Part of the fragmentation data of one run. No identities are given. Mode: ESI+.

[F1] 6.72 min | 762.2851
86.098,0.02
125.000,0.05
184.073,1.00
185.076,0.20
759.144,0.02

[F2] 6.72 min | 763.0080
86.098,0.02
125.000,0.05
184.073,1.00
185.077,0.43
186.078,0.18
760.137,0.05

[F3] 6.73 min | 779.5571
184.073,0.11
478.327,0.11
504.346,0.13
523.335,0.04
577.517,0.05
651.447,0.04
760.583,0.18
760.610,0.07
762.580,0.05
779.557,1.00

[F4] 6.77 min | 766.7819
184.074,1.00
339.291,0.03
480.347,0.03
526.332,0.05
577.516,0.07
581.538,0.19
583.523,0.03
625.516,0.74
707.509,0.06
764.107,0.03

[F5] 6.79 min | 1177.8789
184.073,0.13
760.582,1.00
761.585,0.47
786.599,0.22
787.600,0.16
808.582,0.06
810.593,0.11
834.598,0.47
835.600,0.27
1177.867,0.21

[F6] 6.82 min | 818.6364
184.073,0.59
502.320,0.03
504.343,0.04
676.441,0.03
760.586,0.13
786.600,0.04
809.643,0.05
810.597,1.00
810.657,0.03
811.607,0.03

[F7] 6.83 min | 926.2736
184.073,0.26
355.067,0.37
371.093,0.17
373.099,0.19
429.088,0.36
431.094,0.18
810.599,1.00
836.602,0.41
891.225,0.21
926.281,0.52

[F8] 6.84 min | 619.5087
241.089,0.04
297.148,0.11
299.168,0.04
353.211,0.13
395.263,0.06
507.386,0.10
535.415,0.06
563.444,0.12
601.501,0.04
619.508,1.00

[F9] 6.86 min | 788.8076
86.098,0.02
125.000,0.07
184.074,1.00
185.076,0.56
186.078,0.28
525.373,0.02
786.073,0.15

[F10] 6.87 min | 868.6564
184.072,0.15
810.598,1.00

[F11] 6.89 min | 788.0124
86.098,0.04
125.000,0.10
184.073,1.00
184.850,0.02
184.963,0.05
185.076,0.34
524.365,0.03
525.373,0.04
604.536,0.02
785.076,0.16

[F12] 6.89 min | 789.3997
86.098,0.02
125.000,0.05
184.073,1.00
185.076,0.30
186.078,0.12
774.599,0.22
786.598,0.22
787.603,0.10

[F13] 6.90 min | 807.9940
184.074,0.51
185.076,0.04
786.600,1.00
787.603,0.97
788.606,0.03

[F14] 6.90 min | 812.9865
125.000,0.04
184.074,1.00
185.076,0.31
186.078,0.12
809.995,0.08

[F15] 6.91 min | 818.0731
184.075,0.14
502.332,0.10
503.341,0.04
506.358,0.17
526.324,0.05
527.309,0.04
675.436,0.06
810.591,0.05
812.606,0.10
818.078,1.00

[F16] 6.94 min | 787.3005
86.098,0.03
125.000,0.05
184.073,1.00
185.076,0.04
784.065,0.03

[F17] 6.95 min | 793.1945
184.073,0.14
651.530,1.00
652.530,0.08
652.560,0.02
758.575,0.08
782.589,0.23
786.593,0.19

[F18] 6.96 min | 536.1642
149.043,0.14
221.083,0.11
281.051,1.00
299.062,0.30
326.961,0.12
341.026,0.19
415.034,0.33
503.114,0.34
519.149,0.11
536.161,0.71

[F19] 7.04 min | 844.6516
184.073,0.18
659.597,0.04
786.597,1.00

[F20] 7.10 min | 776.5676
184.073,1.00
185.077,0.23
385.274,0.48
387.287,0.61
390.275,0.31
392.291,0.26
392.309,0.10
635.523,0.14
635.540,0.22
774.101,0.11

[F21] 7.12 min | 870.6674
184.074,0.12
812.614,1.00
870.664,0.18

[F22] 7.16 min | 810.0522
184.073,1.00
185.078,0.05
750.530,0.04
750.571,0.08
762.597,0.05
763.589,0.06
763.618,0.06
764.620,0.09
788.600,0.06
789.604,0.04

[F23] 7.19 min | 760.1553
125.000,0.04
184.073,1.00
741.625,0.03

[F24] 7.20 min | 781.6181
184.073,0.03
390.308,0.01
492.338,0.01
579.532,0.01
598.549,0.12
640.562,0.01
722.544,0.18
759.636,0.01
762.589,0.02
781.613,1.00

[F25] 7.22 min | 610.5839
59.063,0.10
311.264,0.18
312.260,0.18
313.263,0.30
338.276,0.14
339.292,0.10
574.492,0.14
575.491,1.00
593.493,0.29
610.582,0.41

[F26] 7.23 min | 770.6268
184.073,0.59
629.548,1.00

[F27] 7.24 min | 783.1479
184.073,1.00
599.554,0.16
641.546,0.13
723.545,0.17
759.579,0.07
759.636,0.30
760.616,0.36
760.666,0.07
762.596,0.35
763.601,0.11

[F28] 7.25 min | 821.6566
184.073,1.00
185.076,0.11
762.601,0.06
763.605,0.78
785.655,0.03
786.600,0.04
788.620,0.07
812.623,0.07
813.618,0.07
818.972,0.03

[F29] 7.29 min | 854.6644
184.074,0.24
734.564,0.03
794.496,0.05
794.616,0.10
796.618,1.00

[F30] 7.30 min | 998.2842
281.051,0.07
341.017,0.05
355.072,0.22
371.101,0.25
429.085,0.16
445.121,0.15
503.109,0.06
963.221,0.04
963.261,0.07
998.286,1.00

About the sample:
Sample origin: Homo sapiens
Study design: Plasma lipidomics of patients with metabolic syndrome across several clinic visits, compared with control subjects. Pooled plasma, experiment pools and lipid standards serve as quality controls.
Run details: time: visit 4; material: plasma; clinical group: metabolic syndrome
Dataset: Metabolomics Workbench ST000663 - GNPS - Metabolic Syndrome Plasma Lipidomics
